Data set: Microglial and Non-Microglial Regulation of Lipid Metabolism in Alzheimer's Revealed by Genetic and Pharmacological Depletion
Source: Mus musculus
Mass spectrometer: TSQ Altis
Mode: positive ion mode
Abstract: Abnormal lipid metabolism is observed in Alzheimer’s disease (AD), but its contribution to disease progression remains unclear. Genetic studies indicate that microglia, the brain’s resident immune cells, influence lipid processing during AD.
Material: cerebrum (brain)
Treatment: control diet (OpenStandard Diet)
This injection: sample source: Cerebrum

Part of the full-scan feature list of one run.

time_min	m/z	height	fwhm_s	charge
5.54	666.2	1.7e5	19	-
5.56	979.3	2.4e5	18	-
5.56	617.1	2.4e5	10	-
5.56	714.0	2.2e5	8	-
5.56	662.7	2.1e5	10	-
5.56	642.7	2.1e5	18	-
5.56	660.3	1.8e5	280	-
5.57	629.9	2.7e5	16	-
5.57	719.9	2.6e5	13	-
5.57	996.7	2.5e5	23	1
5.57	603.8	2.3e5	5	-
5.57	927.2	2.1e5	8	-
5.57	959.9	2.0e5	8	-
5.58	947.7	2.4e5	21	-
5.58	635.1	2.4e5	13	-
5.58	609.4	2.3e5	33	-
5.58	618.8	2.1e5	12	-
5.58	636.0	1.9e5	23	-
5.60	893.3	2.8e5	6	-
5.60	960.7	2.6e5	21	-
5.60	985.0	2.5e5	18	-
5.60	644.5	1.8e5	42	-
5.61	989.4	2.5e5	21	-
5.61	896.8	2.4e5	5	-
5.61	640.1	1.7e5	15	-
5.62	641.3	2.5e5	12	-
5.62	878.9	2.3e5	4	-
5.62	977.0	2.2e5	6	-
5.62	668.1	2.0e5	12	-
5.62	644.8	2.0e5	18	-
5.62	626.6	1.9e5	288	-
5.64	720.8	2.7e5	27	-
5.64	729.3	2.6e5	20	-
5.64	953.2	2.5e5	18	-
5.64	660.2	1.7e5	14	-
5.65	958.1	2.2e5	18	-
5.65	650.6	2.1e5	20	-
5.65	616.2	1.8e5	19	-
5.66	894.9	2.7e5	14	-
5.66	932.7	2.6e5	31	-
5.66	975.4	2.5e5	19	-
5.66	997.0	2.1e5	6	-
5.68	954.8	2.8e5	291	-
5.68	639.1	2.7e5	14	-
5.68	905.2	2.6e5	26	-
5.68	629.1	2.3e5	9	-
5.68	629.9	2.2e5	11	-
5.68	607.0	1.6e5	23	-
5.69	676.8	2.7e5	12	-
5.69	908.0	2.7e5	11	-
5.69	909.5	2.7e5	27	-
5.69	937.3	2.7e5	37	1
5.69	616.5	2.2e5	24	-
5.69	608.0	1.7e5	22	-
5.69	625.8	1.4e5	10	-
5.69	656.0	1.4e5	8	-
5.70	967.1	2.4e5	10	-
5.70	956.9	2.4e5	10	-
5.70	944.4	2.4e5	3	-
5.70	614.5	2.2e5	6	-
5.72	659.4	2.5e5	44	-
5.72	951.8	2.5e5	13	-
5.72	891.0	2.3e5	10	-
5.72	987.0	2.1e5	17	-
5.73	967.6	2.8e5	13	-
5.73	873.8	2.5e5	7	-
5.73	993.1	2.4e5	13	-
5.73	966.2	2.0e5	5	-
5.73	619.7	1.9e5	20	-
5.74	603.1	2.8e5	15	-
5.74	715.2	2.5e5	11	-
5.74	642.3	1.9e5	22	-
5.76	677.3	2.8e5	36	-
5.76	949.5	2.8e5	27	-
5.76	994.0	2.6e5	8	-
5.77	688.6	2.8e5	17	-
5.77	973.9	2.6e5	33	-
5.77	950.1	2.3e5	14	-
5.77	638.2	2.1e5	22	-
5.77	617.9	2.1e5	15	-
5.77	662.6	2.1e5	18	-
5.77	991.2	2.0e5	6	-
5.78	686.8	2.6e5	10	-
5.78	983.1	2.5e5	17	-
5.78	939.4	2.2e5	17	-
5.78	613.0	2.0e5	9	-
5.78	627.8	2.0e5	8	-
5.78	620.7	1.8e5	11	-
5.80	966.6	2.7e5	14	-
5.80	948.2	2.5e5	16	-
5.80	706.3	2.4e5	24	-
5.80	965.0	2.2e5	10	-
5.80	661.0	2.1e5	3	-
5.80	719.8	1.9e5	7	-
5.80	917.2	1.9e5	6	-
5.80	678.7	1.8e5	25	-
5.81	970.0	2.8e5	6	-
5.81	627.6	2.7e5	11	-
5.81	986.3	2.6e5	18	-
5.81	659.8	2.4e5	9	-
5.82	714.7	2.5e5	22	-
5.82	936.8	2.4e5	4	-
5.82	615.0	2.3e5	12	-
5.82	616.2	2.0e5	7	-
5.84	686.5	2.2e5	71	-
5.84	634.1	2.1e5	20	-
5.85	943.9	2.8e5	33	-
5.85	888.9	2.8e5	18	-
5.85	689.3	2.7e5	6	-
5.85	627.0	2.4e5	13	-
5.85	935.1	2.4e5	8	-
5.85	642.0	2.2e5	17	-
5.85	610.0	1.8e5	7	-
5.85	612.4	1.6e5	9	-
5.85	665.9	1.6e5	7	-
5.86	989.9	2.7e5	34	-
5.86	996.3	2.7e5	42	-
5.86	643.3	2.6e5	10	-
5.86	984.4	2.6e5	21	-
5.86	992.5	2.5e5	9	-
5.86	951.9	2.5e5	18	-
5.86	637.7	2.2e5	10	-
5.88	628.5	2.2e5	25	-
5.88	656.1	1.7e5	4	-
5.89	895.5	2.8e5	8	-
5.89	658.5	2.7e5	42	-
5.89	666.8	2.3e5	16	-
5.89	652.3	2.1e5	22	-
5.91	986.7	2.8e5	14	1
5.91	943.0	2.4e5	14	-
5.91	921.9	2.3e5	12	-
5.91	647.1	2.2e5	6	-
5.91	965.2	2.1e5	6	-
5.91	611.5	1.7e5	22	-
5.92	925.9	2.6e5	41	-
5.92	933.7	2.4e5	17	-
5.92	941.2	2.3e5	18	-
5.93	998.9	2.7e5	26	-
5.93	676.8	2.6e5	10	-
5.93	967.6	2.5e5	22	-
5.93	638.6	2.2e5	22	-
5.93	649.7	2.0e5	22	1
5.93	614.8	2.0e5	8	-
5.96	661.2	2.4e5	22	-
5.99	895.3	2.7e5	10	-
5.99	608.5	1.7e5	25	-
6.00	918.9	2.6e5	20	-
6.00	972.3	2.4e5	4	-
6.00	644.0	2.2e5	7	-
6.00	712.8	2.0e5	11	-
6.00	702.9	1.9e5	10	-
6.01	688.7	2.6e5	10	-
6.01	919.9	2.4e5	7	-
6.01	666.1	2.1e5	13	-
6.01	636.7	2.0e5	10	-
6.01	643.7	2.0e5	38	-
6.03	986.4	2.7e5	27	-
6.03	948.2	2.3e5	4	-
6.03	658.8	1.3e5	6	-
6.04	973.3	2.4e5	18	-
6.04	967.9	2.1e5	6	-
6.04	639.8	1.9e5	19	-
6.05	704.1	2.8e5	10	-
6.05	944.4	2.7e5	3	-
6.05	917.9	2.4e5	12	-
6.05	975.2	2.4e5	16	1
6.05	628.1	1.8e5	8	-
6.07	931.2	2.6e5	14	-
6.07	941.9	2.6e5	5	-
6.07	964.0	2.6e5	9	-
6.07	713.3	2.5e5	19	-
6.07	618.4	2.2e5	45	-
6.07	622.8	1.8e5	7	-
6.07	650.7	1.8e5	8	-
6.08	911.9	2.8e5	36	-
6.08	657.6	2.6e5	50	-
6.08	716.2	2.1e5	8	-
6.08	987.2	2.1e5	3	-
6.09	719.2	2.6e5	6	-
6.09	989.7	2.0e5	6	-
6.09	614.3	1.9e5	23	-
6.11	972.6	2.7e5	45	-
6.11	937.1	2.6e5	29	-
6.11	690.2	2.4e5	25	-
6.11	678.8	1.6e5	4	-
6.12	943.5	2.8e5	49	-
6.12	936.2	2.6e5	8	-
6.12	957.9	2.5e5	30	-
6.12	985.5	2.3e5	36	-
6.12	640.6	2.1e5	28	-
6.12	668.1	1.9e5	10	-
6.13	676.8	2.6e5	14	-
6.13	995.4	2.6e5	58	-
6.13	662.0	2.1e5	22	-
6.15	981.6	2.6e5	35	-
6.15	977.2	2.5e5	18	-
6.15	950.0	2.4e5	18	-
6.15	968.0	2.0e5	5	-
6.15	664.8	2.0e5	51	-
6.15	611.9	1.6e5	28	-
6.15	657.8	1.3e5	5	-
6.16	921.8	2.6e5	14	-
6.16	930.9	2.4e5	10	-
6.16	607.2	2.4e5	39	-
6.17	956.8	2.7e5	27	-
6.17	662.9	2.6e5	46	-
6.17	616.8	2.4e5	5	-
6.17	612.5	2.0e5	30	-
6.19	971.9	2.8e5	7	-
6.19	962.5	2.5e5	33	-
6.20	929.1	2.7e5	6	-
6.20	965.6	2.6e5	56	1
6.20	875.8	2.6e5	17	-
6.20	690.6	2.0e5	6	-
6.21	987.2	2.7e5	8	-
6.21	938.4	2.7e5	9	-
6.21	626.1	2.0e5	24	-
6.21	646.8	1.9e5	5	-
6.23	892.1	2.8e5	18	-
6.23	601.7	2.8e5	5	-
6.23	906.3	2.7e5	8	-
6.23	928.3	2.4e5	12	-
6.23	922.8	2.4e5	5	-
6.23	981.7	2.4e5	26	-
6.23	617.3	2.3e5	51	-
6.23	625.1	2.3e5	14	-
6.23	689.8	2.0e5	10	-
6.23	655.7	2.0e5	9	-
6.24	602.6	2.5e5	14	-
6.24	945.7	2.3e5	7	-
6.24	616.3	2.2e5	40	-
6.25	605.4	2.8e5	15	-
6.25	908.8	2.8e5	29	-
6.25	977.6	2.7e5	16	-
6.25	976.8	2.5e5	36	-
6.25	901.1	2.5e5	6	-
6.25	619.2	2.4e5	53	-
6.25	671.3	2.1e5	22	-
6.25	607.6	1.8e5	19	-
6.27	661.5	2.5e5	8	-
6.27	665.8	1.7e5	8	-
6.28	632.5	2.8e5	29	-
6.28	690.1	2.7e5	10	-
6.28	953.4	2.7e5	12	-
6.28	606.5	2.0e5	6	-
6.29	720.7	2.2e5	5	-
6.29	604.0	2.1e5	8	-
6.29	614.1	1.7e5	12	-
6.31	964.1	2.6e5	7	-
6.31	611.4	2.1e5	28	-
6.32	989.5	2.7e5	10	1
6.32	945.5	2.6e5	31	-
6.32	603.1	2.4e5	14	-
6.32	641.1	2.1e5	13	-
6.32	665.5	2.0e5	6	1
6.33	966.5	2.8e5	18	-
6.33	720.5	2.7e5	55	-
6.33	613.4	2.5e5	48	-
6.35	950.8	2.8e5	11	-
6.35	663.4	2.7e5	77	-
6.35	934.3	2.7e5	14	-
6.35	715.2	2.7e5	9	-
6.35	926.0	2.6e5	7	-
6.35	916.2	2.3e5	5	-
6.36	639.5	2.8e5	7	-
6.36	977.1	2.6e5	7	-
6.36	972.7	2.5e5	12	-
6.36	660.6	2.2e5	37	-
6.36	907.2	2.2e5	9	-
6.36	635.7	2.1e5	16	-
6.36	667.9	2.0e5	6	-
6.37	659.4	2.7e5	10	-
6.39	609.1	2.6e5	38	-
6.39	948.9	2.1e5	7	-
6.40	949.4	2.6e5	50	-
6.40	620.9	2.2e5	6	-
6.40	666.2	2.1e5	6	-
6.41	920.4	2.7e5	3	-
6.43	964.3	2.6e5	20	1
6.43	903.1	2.5e5	11	-
6.43	702.8	2.3e5	10	-
6.44	615.2	2.8e5	12	-
6.44	641.5	2.7e5	9	-
6.44	889.2	2.6e5	6	-
6.44	982.6	2.6e5	38	1
6.44	992.5	2.4e5	28	-
6.44	635.4	2.2e5	7	-
6.44	661.7	2.1e5	9	-
6.45	652.4	2.8e5	12	-
6.45	618.1	2.7e5	40	-
6.45	953.1	2.6e5	17	-
6.45	994.5	2.6e5	48	-
6.45	982.0	2.4e5	16	-
6.45	605.0	2.0e5	3	-
6.45	636.5	1.8e5	16	-
6.47	714.7	2.5e5	12	-
6.47	945.0	2.5e5	23	-
6.47	634.6	2.2e5	9	-
6.47	721.7	1.8e5	6	-
6.48	966.0	2.8e5	18	1
6.48	923.1	2.2e5	11	-
6.48	979.9	2.2e5	12	-
6.49	950.3	2.8e5	39	-
6.49	947.0	2.7e5	8	-
6.49	937.9	2.7e5	13	-
6.49	955.0	2.6e5	25	-
6.49	993.7	2.5e5	22	-
6.49	929.1	2.2e5	10	-
6.51	678.5	2.6e5	12	-
6.51	720.3	2.4e5	15	-
6.51	894.3	2.2e5	11	-
6.51	627.7	2.1e5	26	-
6.51	640.8	2.1e5	6	-
6.51	641.9	1.8e5	6	-
6.52	684.7	2.5e5	23	-
6.52	604.6	2.0e5	4	-
6.52	870.2	1.9e5	6	-
6.52	626.9	1.8e5	6	-
6.52	642.8	1.8e5	14	-
6.53	894.9	2.7e5	18	-
6.53	690.9	2.6e5	8	-
6.53	657.9	2.0e5	9	-
6.55	961.2	2.6e5	25	-
6.55	938.8	2.5e5	13	-
6.56	968.0	2.6e5	19	-
6.56	989.1	2.4e5	22	-
6.56	649.9	1.8e5	23	-
6.56	607.1	1.5e5	6	-
6.56	637.9	1.5e5	17	-
6.57	993.2	2.8e5	29	-
6.57	826.9	2.7e5	9	-
6.57	629.8	2.6e5	8	-
6.57	949.8	2.5e5	26	-
6.57	971.5	2.3e5	9	-
6.57	706.0	2.1e5	6	-
6.57	644.7	1.8e5	11	-
6.59	717.9	2.7e5	13	-
6.59	985.7	2.7e5	44	-
6.59	896.0	2.7e5	6	-
6.59	617.2	2.7e5	18	-
6.59	691.7	2.1e5	8	-
6.59	634.4	2.0e5	6	-
6.59	637.0	1.8e5	7	-
6.60	923.7	2.7e5	23	-
6.60	985.3	2.0e5	6	-
6.60	666.6	1.9e5	11	-
6.61	686.9	2.7e5	8	-
6.63	992.6	2.8e5	24	1
6.63	719.7	2.7e5	20	-
6.63	639.6	2.3e5	17	-
6.63	617.6	2.2e5	10	-
6.64	960.2	2.5e5	22	-
6.64	644.4	2.0e5	25	-
6.65	633.0	2.3e5	16	-
6.65	932.0	2.2e5	20	-
6.65	656.1	2.0e5	13	-
6.67	918.0	2.4e5	14	-
6.67	604.8	2.2e5	24	-
6.67	641.9	1.8e5	7	-
6.67	626.6	1.8e5	11	-
6.68	992.0	2.5e5	21	-
6.68	677.8	2.4e5	18	-
6.68	613.1	2.0e5	21	-
6.68	643.7	2.0e5	6	-
6.69	908.5	2.8e5	26	-
6.69	928.2	2.7e5	24	-
6.69	634.0	2.6e5	5	-
6.69	667.1	2.4e5	10	-
6.69	661.0	1.8e5	14	-
6.69	891.2	1.8e5	8	-
6.71	937.1	2.7e5	25	-
6.71	936.1	2.7e5	11	-
6.71	903.0	2.7e5	11	-
6.71	965.2	2.3e5	26	-
6.71	897.0	2.3e5	5	-
6.71	657.6	2.0e5	12	-
6.72	880.1	2.8e5	14	-
6.72	935.2	2.2e5	7	-
6.72	617.2	2.0e5	6	-
6.72	614.2	1.8e5	17	-
6.72	606.9	1.7e5	12	-
6.75	908.3	2.5e5	5	-
6.75	636.6	1.6e5	11	-
6.76	883.9	2.8e5	13	-
6.76	606.2	1.9e5	8	-
6.76	640.0	1.6e5	11	-
6.77	951.5	2.7e5	6	-
6.77	974.5	2.7e5	14	1
6.77	719.4	2.6e5	9	-
6.77	624.7	2.4e5	4	-
6.77	642.4	2.1e5	67	-
6.77	657.2	2.0e5	29	-
6.77	644.0	1.7e5	6	-
6.77	663.7	1.7e5	11	-
6.79	954.1	2.7e5	13	-
6.80	886.1	2.8e5	6	-
6.80	898.2	2.8e5	10	-
6.80	720.9	2.7e5	15	-
6.80	937.9	2.4e5	6	-
6.80	996.4	2.0e5	7	-
